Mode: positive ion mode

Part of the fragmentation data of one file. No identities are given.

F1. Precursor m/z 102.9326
102.933 / 100.0%, 69.881 / 5.4%

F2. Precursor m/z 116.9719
97.008 / 100.0%, 72.937 / 59.5%, 78.997 / 51.3%, 55.935 / 29.5%, 90.948 / 19.2%, 71.929 / 10.9%, 89.939 / 9.2%, 76.933 / 6.6%, 71.078 / 5.0%, 60.987 / 5.0%, 106.992 / 4.5%

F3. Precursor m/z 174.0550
63.942 / 100.0%, 55.935 / 34.3%, 116.966 / 32.5%, 59.028 / 24.9%, 72.027 / 20.6%, 72.937 / 20.2%, 53.021 / 19.8%, 108.004 / 18.5%

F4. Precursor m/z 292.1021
194.117 / 100.0%, 195.086 / 19.0%, 107.049 / 5.0%

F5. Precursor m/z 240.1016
194.117 / 100.0%, 195.087 / 17.0%, 89.060 / 10.2%, 196.096 / 4.5%

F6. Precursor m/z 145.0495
55.935 / 100.0%, 90.948 / 76.5%, 121.966 / 62.1%, 72.937 / 24.5%, 118.943 / 18.5%, 136.954 / 15.1%, 62.929 / 9.8%, 56.943 / 7.8%, 70.890 / 6.2%, 74.953 / 5.5%

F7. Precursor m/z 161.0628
139.982 / 100.0%, 116.966 / 37.0%, 93.036 / 32.2%, 80.945 / 31.9%, 75.026 / 29.2%, 55.935 / 11.8%, 98.955 / 10.2%, 105.033 / 8.8%, 135.044 / 7.6%, 133.028 / 6.7%, 90.947 / 4.7%, 121.064 / 4.5%, 70.035 / 4.2%, 161.062 / 4.1%

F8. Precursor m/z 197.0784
194.117 / 100.0%, 195.087 / 15.2%, 171.033 / 6.5%, 56.965 / 6.2%

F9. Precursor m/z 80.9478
69.634 / 100.0%, 53.039 / 44.4%, 76.793 / 12.7%, 76.676 / 12.4%, 58.082 / 12.1%, 70.161 / 11.6%

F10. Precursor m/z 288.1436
196.061 / 100.0%, 139.006 / 9.8%, 194.118 / 7.2%, 141.003 / 4.7%, 129.010 / 4.2%

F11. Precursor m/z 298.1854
136.062 / 100.0%, 194.117 / 14.9%, 61.011 / 8.7%, 253.128 / 6.9%

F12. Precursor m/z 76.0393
76.039 / 100.0%, 70.091 / 36.0%, 70.605 / 10.3%, 60.063 / 9.8%, 54.733 / 8.7%, 58.533 / 8.7%

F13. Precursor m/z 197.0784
194.117 / 100.0%, 179.118 / 12.3%, 140.045 / 5.9%, 195.087 / 5.0%, 151.087 / 4.2%

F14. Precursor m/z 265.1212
196.060 / 100.0%, 70.089 / 40.9%, 194.116 / 11.5%, 54.035 / 10.3%, 121.966 / 9.5%, 186.105 / 9.1%, 236.957 / 8.4%, 80.940 / 8.1%

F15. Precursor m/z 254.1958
195.062 / 100.0%, 98.984 / 61.5%, 194.117 / 59.8%, 209.137 / 37.4%, 195.087 / 34.1%, 167.001 / 18.3%, 248.974 / 13.0%, 94.098 / 9.9%, 196.132 / 9.7%, 185.010 / 9.4%, 57.995 / 9.1%, 240.769 / 8.9%, 151.874 / 8.5%

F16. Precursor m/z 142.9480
124.937 / 100.0%, 71.666 / 59.5%, 89.793 / 54.2%, 55.327 / 52.3%, 56.522 / 52.2%, 142.948 / 51.9%, 72.492 / 51.2%, 93.900 / 43.1%

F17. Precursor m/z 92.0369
66.047 / 100.0%, 70.640 / 58.9%, 65.039 / 14.9%, 60.301 / 11.8%

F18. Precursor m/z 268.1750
194.118 / 100.0%, 195.065 / 42.9%, 195.087 / 39.2%, 194.153 / 14.7%, 195.113 / 12.1%, 61.929 / 9.3%, 195.124 / 9.0%, 142.955 / 7.8%

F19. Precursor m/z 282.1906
195.065 / 100.0%, 194.118 / 85.4%, 195.125 / 13.3%, 151.097 / 10.2%, 194.156 / 8.0%, 80.924 / 7.7%, 70.102 / 7.4%

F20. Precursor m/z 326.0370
326.036 / 100.0%, 98.984 / 86.3%, 308.026 / 59.9%, 233.036 / 52.1%, 194.117 / 37.6%, 261.030 / 34.2%, 246.043 / 30.7%, 195.065 / 21.4%, 195.086 / 21.1%, 132.044 / 17.0%, 279.994 / 16.9%, 260.022 / 16.1%, 295.017 / 14.9%, 232.027 / 13.8%, 174.992 / 12.8%, 279.023 / 5.3%, 195.112 / 4.7%, 196.096 / 4.6%, 264.001 / 3.9%, 265.007 / 3.7%

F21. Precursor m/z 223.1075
194.117 / 100.0%, 196.096 / 24.9%, 194.154 / 16.4%, 195.064 / 11.2%, 207.101 / 7.7%, 184.992 / 6.1%

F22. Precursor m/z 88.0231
70.816 / 100.0%, 60.958 / 75.1%, 64.660 / 38.0%, 81.252 / 37.4%, 67.325 / 33.6%

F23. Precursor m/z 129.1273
69.989 / 100.0%, 114.971 / 36.3%, 55.368 / 18.4%, 56.562 / 15.8%, 59.546 / 15.1%

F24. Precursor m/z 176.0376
88.022 / 100.0%, 149.023 / 89.2%, 145.029 / 72.1%, 134.027 / 71.6%, 98.984 / 67.9%, 95.049 / 64.4%, 81.019 / 42.1%, 68.026 / 42.1%, 114.852 / 40.5%

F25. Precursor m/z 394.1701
194.118 / 100.0%, 195.065 / 31.2%, 195.102 / 24.8%, 196.132 / 8.1%

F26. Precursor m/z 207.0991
190.121 / 100.0%, 195.086 / 82.5%, 194.117 / 62.3%, 162.127 / 43.6%, 149.059 / 37.0%, 196.168 / 16.1%, 195.099 / 13.7%, 70.060 / 10.8%, 107.073 / 7.0%, 69.941 / 6.1%, 196.133 / 5.5%, 94.065 / 4.9%, 69.897 / 4.6%, 196.094 / 4.5%, 116.966 / 4.0%

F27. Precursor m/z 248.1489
194.116 / 100.0%, 195.087 / 56.2%, 237.908 / 22.4%, 195.103 / 11.3%, 195.065 / 11.2%, 84.960 / 10.7%, 196.169 / 8.2%, 68.993 / 5.9%, 159.066 / 5.5%, 70.044 / 4.7%

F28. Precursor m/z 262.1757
194.117 / 100.0%, 195.087 / 99.9%, 173.081 / 96.1%, 61.040 / 28.4%, 195.103 / 25.7%, 196.095 / 24.2%, 80.049 / 23.3%, 217.119 / 19.2%, 195.065 / 17.5%, 218.942 / 14.7%, 140.106 / 13.9%, 155.104 / 12.9%

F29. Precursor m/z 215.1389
195.087 / 100.0%, 194.118 / 46.8%, 195.102 / 29.3%, 195.064 / 27.6%, 195.138 / 9.2%, 84.960 / 9.0%, 155.070 / 7.7%, 111.044 / 6.4%, 136.039 / 6.2%, 137.059 / 5.6%, 98.096 / 4.6%, 154.122 / 4.5%, 69.070 / 4.1%

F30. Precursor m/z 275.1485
195.087 / 100.0%, 194.117 / 90.1%, 195.101 / 26.7%, 196.094 / 24.3%, 226.893 / 17.5%, 252.873 / 10.6%, 194.080 / 6.6%, 196.132 / 6.5%, 258.149 / 6.1%, 70.055 / 6.0%, 194.146 / 6.0%, 248.900 / 5.9%, 193.990 / 5.6%, 195.911 / 5.4%, 222.036 / 5.3%, 220.907 / 4.9%, 84.960 / 4.7%
